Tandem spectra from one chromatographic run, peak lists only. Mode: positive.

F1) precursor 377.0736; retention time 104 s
123.0052 34
135.0074 25
144.9936 19
163.0066 100
164.0120 15
165.0219 26
195.0602 31
197.1021 19
215.0281 20
377.0743 76

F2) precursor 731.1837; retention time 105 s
163.0072 33
164.0111 5
165.0187 2
359.0619 2
374.0659 3
377.0742 100
378.0778 18
379.0868 9
429.0628 3
585.1131 4

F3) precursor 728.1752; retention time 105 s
163.0071 100
164.0111 10
355.0906 32
356.0940 6
357.1029 3
374.0670 9
377.0742 93
378.0781 11
551.1201 3
585.1100 3

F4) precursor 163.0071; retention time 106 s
62.9692 8
88.9923 100
89.9965 11
116.9934 30
118.0230 6
135.0080 31
136.0406 4
144.9923 6
146.0492 7
148.0422 6

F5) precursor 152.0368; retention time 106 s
80.0007 8
107.0313 6
108.0027 7
109.0095 8
110.0185 41
111.9975 15
126.0163 19
134.0228 100
135.0271 10
152.0371 17

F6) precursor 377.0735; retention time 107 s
123.0046 14
135.0082 34
144.9926 13
163.0072 100
164.0111 16
165.0221 14
195.0597 24
215.0286 22
273.0107 13
377.0732 69

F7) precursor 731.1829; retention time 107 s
163.0071 39
164.0110 6
215.0280 2
374.0658 5
377.0737 100
378.0774 18
379.0851 6
411.0497 2
429.0623 3
585.1139 4

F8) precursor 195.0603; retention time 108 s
70.0140 4
83.0128 6
108.9981 4
110.0296 24
123.0039 13
124.0733 3
138.0300 100
139.0338 8
154.0403 11
195.0606 30

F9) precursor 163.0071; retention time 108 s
62.9699 5
88.9922 100
89.9952 6
116.9927 31
135.0073 30
145.0410 6
146.0484 6
148.0402 6
161.0468 5
163.0069 5

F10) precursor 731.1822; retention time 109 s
163.0071 39
164.0107 5
215.0282 2
374.0658 5
377.0737 100
378.0776 17
379.0824 5
411.0506 3
429.0638 3
585.1128 4

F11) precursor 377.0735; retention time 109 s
135.0077 32
144.9944 18
163.0072 100
164.0110 20
165.0217 16
195.0599 24
197.1007 11
215.0276 18
359.0622 15
377.0745 81

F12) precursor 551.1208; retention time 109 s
138.0302 2
144.9947 2
163.0072 100
164.0107 11
195.0605 96
196.0635 11
197.1021 7
355.0908 5
411.0534 3
429.0623 4

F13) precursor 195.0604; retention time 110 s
70.0139 3
83.0132 5
110.0297 22
123.0040 12
124.0731 4
138.0300 100
139.0333 6
154.0403 12
169.1032 3
195.0603 30

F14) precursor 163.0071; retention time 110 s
62.9697 4
88.9923 100
89.9963 5
107.0071 5
116.9937 34
135.0071 30
144.9956 5
146.0501 6
161.0464 5
163.0070 7

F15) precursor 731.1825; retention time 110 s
163.0072 38
164.0105 6
215.0279 2
374.0661 4
377.0737 100
378.0772 18
379.0832 4
411.0519 3
429.0621 3
585.1113 4

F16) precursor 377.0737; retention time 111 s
135.0071 26
144.9940 14
163.0072 100
164.0107 15
184.9917 11
195.0612 17
197.1012 9
215.0283 13
273.0092 14
377.0748 55

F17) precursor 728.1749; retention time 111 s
163.0071 100
164.0106 10
355.0904 33
356.0940 5
374.0657 10
377.0738 96
378.0772 12
551.1215 3
551.6241 2
585.1113 5

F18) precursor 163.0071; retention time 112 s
62.9693 5
88.9922 100
89.9955 7
105.0031 5
107.0075 5
116.9937 35
135.0075 35
144.9940 5
145.0425 5
146.0486 5

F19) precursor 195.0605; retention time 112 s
70.0138 3
83.0126 4
108.9973 3
110.0301 21
123.0040 13
124.0734 2
138.0302 100
139.0326 5
154.0408 9
195.0607 31

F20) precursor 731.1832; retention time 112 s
163.0072 37
164.0108 5
215.0279 2
374.0676 4
377.0742 100
378.0782 18
379.0806 4
411.0511 3
429.0616 3
585.1125 4

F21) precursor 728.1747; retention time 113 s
163.0073 91
164.0108 10
355.0907 26
356.0935 5
374.0663 12
377.0739 100
378.0776 12
551.1226 3
567.1020 2
585.1123 6

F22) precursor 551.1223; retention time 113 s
135.0074 2
138.0299 2
163.0074 69
164.0105 7
195.0605 100
196.0639 10
197.1012 2
393.0386 2
411.0507 3
429.0630 4

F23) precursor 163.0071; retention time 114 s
88.9926 100
89.9966 6
107.0074 6
116.9934 22
135.0073 35
144.9938 5
145.0408 7
146.0501 7
148.0425 5
163.0074 4

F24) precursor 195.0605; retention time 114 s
83.0130 5
108.9984 4
110.0298 22
122.0574 2
123.0037 12
124.0734 2
138.0302 100
139.0333 8
154.0399 4
195.0606 30

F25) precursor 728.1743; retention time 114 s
163.0072 100
164.0106 10
355.0901 27
356.0948 6
374.0662 11
377.0743 100
378.0771 12
429.0626 2
551.1218 2
585.1108 6

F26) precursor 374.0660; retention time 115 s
116.9924 2
135.0072 6
144.9934 5
163.0071 100
164.0106 10
215.0279 2
249.0051 2
254.9967 2
273.0097 4
359.0611 2

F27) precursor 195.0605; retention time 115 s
83.0128 5
108.9984 3
110.0298 22
111.0145 2
122.0574 3
123.0035 13
138.0302 100
139.0329 7
154.0399 2
195.0604 30

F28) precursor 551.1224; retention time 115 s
135.0081 1
138.0310 2
144.9933 2
163.0072 72
164.0111 7
195.0604 100
196.0637 10
355.0914 2
411.0518 4
429.0637 5

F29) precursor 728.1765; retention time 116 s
163.0072 95
164.0112 10
355.0904 26
356.0948 5
374.0665 11
377.0742 100
378.0775 11
429.0644 2
551.1225 2
585.1126 5

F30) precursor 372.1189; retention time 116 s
116.9934 4
135.0078 14
144.9939 12
163.0072 100
164.0106 10
230.9961 2
236.9860 2
249.0057 1
254.9979 4
273.0096 8

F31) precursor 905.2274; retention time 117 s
163.0072 100
164.0106 15
374.0664 73
375.0685 6
551.1230 54
551.6247 22
552.1296 10
585.1102 13
747.1491 36
748.1517 12

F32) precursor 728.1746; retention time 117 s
163.0072 93
164.0106 11
355.0907 24
356.0946 4
374.0652 9
377.0740 100
378.0779 12
429.0629 2
551.1224 2
585.1127 5

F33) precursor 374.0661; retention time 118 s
116.9937 2
135.0079 8
144.9935 8
163.0072 100
164.0109 11
230.9946 2
249.0057 3
254.9971 3
273.0090 6
372.1344 2

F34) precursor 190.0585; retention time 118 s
80.9856 16
94.0205 11
122.0210 100
123.0258 12
144.0445 22
147.0336 21
161.0503 15
162.0578 22
188.0794 25
190.0578 49

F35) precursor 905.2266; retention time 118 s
163.0073 100
164.0120 6
374.0659 54
375.0696 6
551.1231 33
551.6239 18
552.1289 8
585.1104 9
747.1467 32
748.1546 13

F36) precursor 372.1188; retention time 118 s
116.9935 5
135.0076 11
144.9938 11
145.9971 2
163.0070 100
164.0110 8
177.0252 3
178.0288 3
254.9978 4
273.0099 7

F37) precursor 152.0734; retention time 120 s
80.9856 11
107.0187 5
111.9990 7
121.0363 7
122.0441 6
124.0371 8
134.0233 9
135.0562 7
150.0565 5
152.0734 100

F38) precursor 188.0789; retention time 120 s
94.0203 7
95.0041 8
107.0308 19
125.0087 4
131.0353 5
144.0457 60
145.0517 11
158.0631 5
172.0446 6
188.0788 100

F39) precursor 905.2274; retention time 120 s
163.0073 100
164.0106 11
195.0615 5
374.0652 46
551.1266 38
551.6267 17
552.1251 8
585.1109 13
747.1498 35
748.1511 14

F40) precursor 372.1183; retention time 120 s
116.9937 4
129.0648 4
135.0077 12
144.9936 13
163.0072 100
164.0108 13
177.0253 7
178.0279 6
254.9962 3
273.0103 8

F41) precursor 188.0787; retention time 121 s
94.0201 9
95.0040 10
107.0307 20
125.0088 4
131.0352 5
144.0457 60
145.0512 11
158.0641 5
172.0452 6
188.0790 100

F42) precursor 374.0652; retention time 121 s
116.9935 4
135.0072 9
144.9933 7
148.0263 3
163.0073 100
164.0106 11
195.0607 3
197.1012 3
273.0106 5
372.1352 4

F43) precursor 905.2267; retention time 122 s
163.0075 100
164.0104 10
195.0597 5
374.0655 33
551.1280 25
551.6241 12
552.1323 5
585.1124 10
747.1480 37
748.1556 10

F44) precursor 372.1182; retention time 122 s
116.9925 6
135.0077 16
144.9931 18
145.9964 6
163.0073 100
164.0115 11
177.0247 17
178.0282 14
195.0618 4
273.0110 8

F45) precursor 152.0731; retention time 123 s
80.9859 10
107.0195 4
108.0255 3
110.0186 4
120.0290 3
121.0371 6
124.0369 8
134.0245 5
135.0549 3
152.0733 100

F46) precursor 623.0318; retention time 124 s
163.0072 17
393.9599 18
413.9688 10
415.9639 11
455.9814 14
475.9898 16
477.9827 30
540.0030 76
558.0156 31
623.0317 100

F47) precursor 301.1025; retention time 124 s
80.9852 24
96.0005 43
109.0100 24
118.0247 30
124.0001 30
130.0281 23
132.0432 47
152.0737 31
255.0928 100
301.1023 79

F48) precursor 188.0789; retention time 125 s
94.0200 8
95.0042 11
107.0306 24
125.0083 5
131.0348 4
144.0457 68
145.0516 11
158.0641 4
172.0456 8
188.0790 100

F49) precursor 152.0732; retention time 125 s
80.9854 11
94.0197 3
110.0187 5
111.0263 4
111.9987 3
121.0383 4
124.0370 9
134.0232 10
135.0564 4
152.0736 100

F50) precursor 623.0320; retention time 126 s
163.0070 13
393.9612 14
413.9682 9
455.9811 14
475.9885 14
477.9838 27
540.0042 77
541.0059 9
558.0140 28
623.0325 100

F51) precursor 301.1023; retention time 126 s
80.9846 32
83.9968 24
95.9996 49
124.0006 32
132.0443 44
163.0075 23
231.0675 26
255.0931 100
258.0911 24
301.1030 64

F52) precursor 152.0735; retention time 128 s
80.9847 12
96.0006 5
110.0192 18
121.0367 9
124.0376 9
126.0173 8
134.0231 40
135.0307 7
135.0560 6
152.0733 100

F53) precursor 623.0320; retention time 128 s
163.0072 10
393.9613 12
413.9690 11
415.9650 12
455.9807 13
475.9881 20
477.9843 26
540.0026 70
558.0148 27
623.0325 100

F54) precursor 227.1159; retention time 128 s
86.0127 66
114.0143 34
136.0752 38
148.0770 22
164.0758 58
170.0376 32
190.0948 49
199.1170 27
215.0695 45
227.1154 100

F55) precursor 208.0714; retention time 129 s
91.0084 23
119.0095 59
134.0237 12
138.0194 10
147.0097 100
148.0124 13
148.0406 9
164.0755 31
206.0924 12
208.0702 11

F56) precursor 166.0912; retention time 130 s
95.9996 100
97.0022 8
121.0381 6
122.0447 14
123.0046 6
123.0298 6
124.0362 8
136.0404 7
148.0417 9
166.0910 23

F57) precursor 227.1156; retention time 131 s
86.0130 48
114.0144 38
136.0769 37
164.0742 64
179.0908 39
180.0724 45
190.0946 43
199.1176 42
215.0681 63
227.1159 100

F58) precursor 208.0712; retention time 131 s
91.0081 21
110.0183 7
119.0094 72
138.0192 7
147.0095 100
148.0128 11
148.0407 8
164.0389 7
164.0764 7
206.0922 9

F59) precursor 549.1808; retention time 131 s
98.9313 1
138.0300 3
163.0072 28
164.0105 2
195.0604 100
196.0629 10
311.0511 2
329.0633 2

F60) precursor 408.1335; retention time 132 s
195.0604 92
196.0638 9
204.0376 9
217.0450 27
223.0432 7
232.0500 69
235.0581 6
241.0558 100
320.0925 39
406.1774 7

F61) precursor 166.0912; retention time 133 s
95.9998 100
107.0177 8
121.0352 24
122.0455 26
123.0523 17
124.0376 14
136.0366 9
148.0410 18
164.0744 15
166.0911 24

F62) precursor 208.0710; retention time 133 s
91.0083 27
119.0091 73
134.0230 24
146.0245 19
147.0096 100
148.0413 17
151.0296 31
160.0430 17
162.0590 18
206.0928 20

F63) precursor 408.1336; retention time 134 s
195.0607 91
196.0637 11
204.0370 9
217.0456 36
223.0436 7
232.0500 68
235.0565 6
241.0555 100
320.0926 43
406.1746 7

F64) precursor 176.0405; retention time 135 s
107.0310 16
108.0023 43
120.0413 94
132.0434 17
133.0143 16
134.0231 100
147.0328 26
148.0411 20
174.0609 20
176.0404 34

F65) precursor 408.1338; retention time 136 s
195.0604 100
196.0636 10
204.0368 9
210.0518 6
217.0455 18
232.0497 65
241.0557 82
320.0931 40
406.1432 7
406.1795 9

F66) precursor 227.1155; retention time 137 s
134.0463 16
136.0630 44
137.0708 100
148.0656 21
149.0732 98
161.0746 33
163.0912 84
191.0897 57
209.1048 23
227.1165 35

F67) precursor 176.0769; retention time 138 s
107.0303 18
108.0028 30
120.0413 80
132.0443 25
133.0154 15
134.0236 76
135.0262 11
148.0411 17
174.0612 16
176.0772 100

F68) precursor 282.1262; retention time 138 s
110.0194 31
151.0515 42
180.0717 45
211.0849 31
223.0849 35
235.1215 49
237.1012 37
265.0983 100
280.1385 34
282.1235 36

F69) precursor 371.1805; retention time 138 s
86.0494 12
144.9940 18
147.0095 100
147.0427 15
163.0078 16
177.0254 39
177.0726 14
195.0603 31
197.1017 39
208.0714 13

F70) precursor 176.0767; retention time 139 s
107.0308 18
108.0023 23
120.0414 74
132.0433 20
133.0152 27
134.0234 85
147.0323 14
148.0410 31
174.0609 19
176.0770 100

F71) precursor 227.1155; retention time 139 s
120.0403 20
136.0627 42
137.0708 100
148.0660 22
149.0731 69
161.0744 33
163.0923 64
191.0893 47
215.0697 28
227.1151 29

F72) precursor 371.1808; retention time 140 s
86.0494 27
90.0091 21
129.0284 25
144.9934 33
147.0094 86
147.0423 45
177.0258 43
177.0718 17
195.0603 69
197.1019 100

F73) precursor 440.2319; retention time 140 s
86.0496 2
127.0484 4
138.0307 4
155.0482 6
195.0606 100
196.0637 20
197.0637 3
276.1076 2
437.1946 4
438.1729 10

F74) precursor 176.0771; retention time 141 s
106.0223 17
108.0024 18
120.0413 88
132.0435 27
133.0155 39
134.0232 86
147.0342 17
148.0415 33
174.0617 18
176.0773 100

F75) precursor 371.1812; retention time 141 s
83.9973 16
86.0492 32
90.0094 22
129.0280 19
147.0092 100
147.0426 32
177.0249 27
195.0599 59
197.1017 93
369.1387 16

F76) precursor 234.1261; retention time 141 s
122.0219 68
146.0247 47
160.0435 88
162.0585 63
176.0405 47
190.0578 66
216.0768 49
232.0741 100
232.1105 89
234.1275 91

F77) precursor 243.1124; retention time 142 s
83.9973 88
86.0495 100
132.0650 31
144.0460 29
158.0625 23
186.0630 68
187.0692 33
198.0302 22
214.0628 79
229.0871 68

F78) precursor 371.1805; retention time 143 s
83.9967 26
86.0499 29
147.0098 100
147.0429 17
177.0729 34
178.0555 18
195.0601 88
197.1017 54
223.0842 42
369.1630 17

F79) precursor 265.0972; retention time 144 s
120.0416 53
127.0493 53
135.0552 57
136.0402 42
148.0429 41
163.0067 99
190.0574 39
207.0400 100
218.0936 50
263.1223 45

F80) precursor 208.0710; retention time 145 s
122.0209 100
123.0249 10
134.0231 16
146.0263 18
147.0330 18
151.0289 14
152.0368 11
162.0595 22
206.0926 10
208.0714 87

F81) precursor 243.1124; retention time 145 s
83.9972 43
86.0496 41
107.0311 50
108.0032 50
123.0053 53
144.0450 27
164.0395 82
186.0626 49
214.0606 100
229.0862 91

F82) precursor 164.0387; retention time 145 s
95.9996 23
120.0045 37
121.0132 26
126.9882 36
133.0150 29
134.0228 39
136.0396 28
146.0255 43
162.0230 24
164.0385 100

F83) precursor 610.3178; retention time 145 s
127.0485 56
155.0484 47
163.0074 26
195.0602 100
268.1112 16
286.1588 28
456.2408 23
553.2973 17
608.2277 29
610.3171 51

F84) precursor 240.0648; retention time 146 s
83.9970 7
98.9315 11
107.0301 13
124.0005 100
125.0043 7
147.0582 8
149.0709 8
150.0570 7
164.0390 30
178.0566 8

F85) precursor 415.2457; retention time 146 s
110.0297 8
138.0287 9
163.0066 25
169.1025 12
171.0829 7
195.0610 100
196.0648 8
197.1018 8
199.0821 7
413.1671 12

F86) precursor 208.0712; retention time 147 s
122.0207 100
134.0242 25
146.0249 15
147.0340 20
148.0409 14
151.0282 34
152.0363 25
160.0437 16
162.0594 34
208.0715 94

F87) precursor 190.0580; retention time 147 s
107.0306 26
108.0029 14
122.0210 21
133.0157 22
144.0458 77
146.0255 24
147.0328 25
148.0406 17
188.0786 100
190.0585 66

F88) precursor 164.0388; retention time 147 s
96.0003 19
108.0019 19
120.0050 23
134.0231 71
136.0389 56
146.0254 56
147.0311 21
149.0140 21
162.0224 25
164.0391 100

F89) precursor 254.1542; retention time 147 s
96.0363 68
98.0534 46
124.0733 42
137.0324 42
146.0252 54
150.0589 39
152.0728 48
252.0991 43
252.1392 68
254.1533 100

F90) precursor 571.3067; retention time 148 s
86.0490 17
127.0482 15
155.0489 41
195.0608 36
213.0621 15
215.1143 51
230.0914 100
243.1131 34
568.3066 15
569.2278 23

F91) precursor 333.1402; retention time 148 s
120.0415 100
149.0269 35
163.0071 46
190.0578 27
195.0874 29
204.0761 25
260.0713 29
331.1226 57
331.1519 63
333.1403 51

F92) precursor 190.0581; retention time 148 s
107.0306 21
108.0018 31
133.0152 41
144.0459 73
146.0251 50
147.0328 35
148.0406 22
162.0592 23
188.0790 100
190.0583 45

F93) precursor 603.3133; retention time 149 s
136.0395 11
147.0420 13
169.1026 15
197.1018 20
233.1058 8
244.1077 100
245.1111 13
407.1848 8
504.2432 7
603.3134 19

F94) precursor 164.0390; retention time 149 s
88.9917 28
95.9997 33
120.0051 36
121.0362 83
122.0215 48
122.0449 82
134.0233 91
136.0388 68
146.0254 70
164.0388 100

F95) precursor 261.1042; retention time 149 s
98.9309 24
120.0411 100
150.0567 29
170.0361 26
188.0774 23
202.0594 24
216.0777 29
259.0928 25
259.1258 46
261.1059 39

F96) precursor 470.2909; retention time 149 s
147.0421 53
160.0434 42
163.0070 30
183.1203 100
195.0594 33
211.1194 62
260.1407 33
357.2007 53
468.1968 20
470.2918 21

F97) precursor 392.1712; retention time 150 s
70.0140 48
120.0417 90
166.0558 43
167.0519 40
181.0678 97
195.0574 100
200.0818 38
263.1195 54
390.1465 86
390.1829 73

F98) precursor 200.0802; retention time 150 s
79.0052 9
95.9997 2
98.9314 4
103.0113 18
105.0026 2
105.0272 100
106.0309 7
184.0462 2
198.0290 2
200.0805 10

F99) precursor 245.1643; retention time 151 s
86.0489 100
108.0022 72
122.0210 43
186.0634 39
187.0683 28
198.0279 29
200.0805 29
214.0619 44
229.0850 39
243.0931 32

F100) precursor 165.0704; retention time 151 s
88.9919 11
107.0174 12
108.0263 26
120.0400 11
121.0368 93
122.0443 100
132.0314 16
147.0571 12
148.0410 12
165.0706 23

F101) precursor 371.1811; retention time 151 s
86.0495 10
132.0645 10
135.0072 13
143.0826 7
144.9938 15
147.0420 6
155.0486 8
163.0071 100
164.0112 11
197.1020 14

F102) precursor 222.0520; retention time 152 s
122.0212 16
133.0153 61
134.0226 20
146.0254 10
148.0051 11
148.0414 100
149.0444 10
158.0279 20
176.0408 70
177.0447 7

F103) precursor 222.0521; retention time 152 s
122.0210 17
133.0151 59
134.0223 19
146.0255 11
148.0051 11
148.0413 100
149.0443 11
158.0269 20
176.0408 66
177.0444 7

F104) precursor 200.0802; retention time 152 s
79.0058 8
96.0005 3
98.9317 4
103.0111 17
104.0141 2
105.0274 100
106.0306 10
116.9454 5
184.0469 3
200.0805 14

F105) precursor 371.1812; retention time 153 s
86.0492 8
116.9932 10
132.0648 7
144.9935 58
149.0253 8
155.0489 8
163.0075 31
177.0248 100
178.0281 15
197.1023 10

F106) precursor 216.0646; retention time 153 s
80.9860 100
122.0210 44
134.0216 52
144.0464 50
147.0315 65
148.0304 57
160.0433 49
172.0453 74
200.0450 73
214.0638 45

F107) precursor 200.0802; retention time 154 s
79.0055 10
98.9316 9
103.0108 17
105.0272 100
106.0308 8
184.0465 5
186.0621 6
187.0705 19
198.0653 8
200.0791 22

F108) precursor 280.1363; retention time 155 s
120.0414 13
144.9933 41
148.0411 8
149.0257 7
165.0713 10
177.0248 60
206.0315 10
221.0573 100
222.0616 13
278.1579 8

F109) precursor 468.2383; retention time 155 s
110.0290 46
115.0458 72
156.0436 34
163.0077 100
183.1204 43
195.0585 47
197.1017 47
209.0660 36
229.1317 55
466.1894 65

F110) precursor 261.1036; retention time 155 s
98.9311 53
120.0409 65
136.0389 70
148.0415 53
186.0628 63
187.0697 61
202.0600 52
216.0765 76
259.1275 100
261.1074 78

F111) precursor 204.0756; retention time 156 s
80.9850 41
122.0218 44
136.0390 50
147.0339 45
148.0425 31
160.0433 72
161.0512 36
187.0706 31
202.0966 69
204.0761 100

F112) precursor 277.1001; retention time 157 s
108.0026 54
120.0411 56
124.0483 74
155.9783 31
204.0174 47
204.0767 28
215.0570 100
216.0642 31
221.0567 37
229.0763 27

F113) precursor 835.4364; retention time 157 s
127.0479 8
155.0489 14
163.0074 13
177.0255 12
511.2477 42
512.2520 14
553.2918 11
568.2691 18
833.3243 8
835.4364 100

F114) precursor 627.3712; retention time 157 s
177.0254 38
197.1021 62
211.1196 46
217.0940 100
244.1084 40
312.1774 74
318.1510 46
411.2507 89
625.2473 56
627.3644 73

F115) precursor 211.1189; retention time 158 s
70.0140 29
86.0498 24
98.0156 16
121.0447 15
138.0916 30
153.0316 14
154.0406 100
161.0753 17
183.1217 24
211.1196 39

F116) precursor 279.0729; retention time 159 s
86.0494 12
92.0036 21
108.0024 65
120.0414 27
124.0481 100
155.9784 47
204.0182 58
213.0882 20
221.0566 17
279.0744 14

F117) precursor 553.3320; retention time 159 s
70.0138 5
147.0419 19
183.1205 15
211.1192 28
227.0803 5
244.1079 100
245.1108 13
310.1970 4
551.3297 4
553.3331 11

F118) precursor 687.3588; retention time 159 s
177.0246 15
195.0607 21
221.0792 14
249.0776 100
334.1744 15
362.1704 87
363.1747 18
545.2814 19
573.2767 44
687.3613 16

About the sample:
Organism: Pseudomonas fluorescens
MS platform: impact HD
Time: day 0
Extract: 50% methanol in water
Material: ground coffee culture extract
Title: Paenibacillus and Pseudomonas | coffee culture | MS POS
Tags: Coffee, Microbial culture
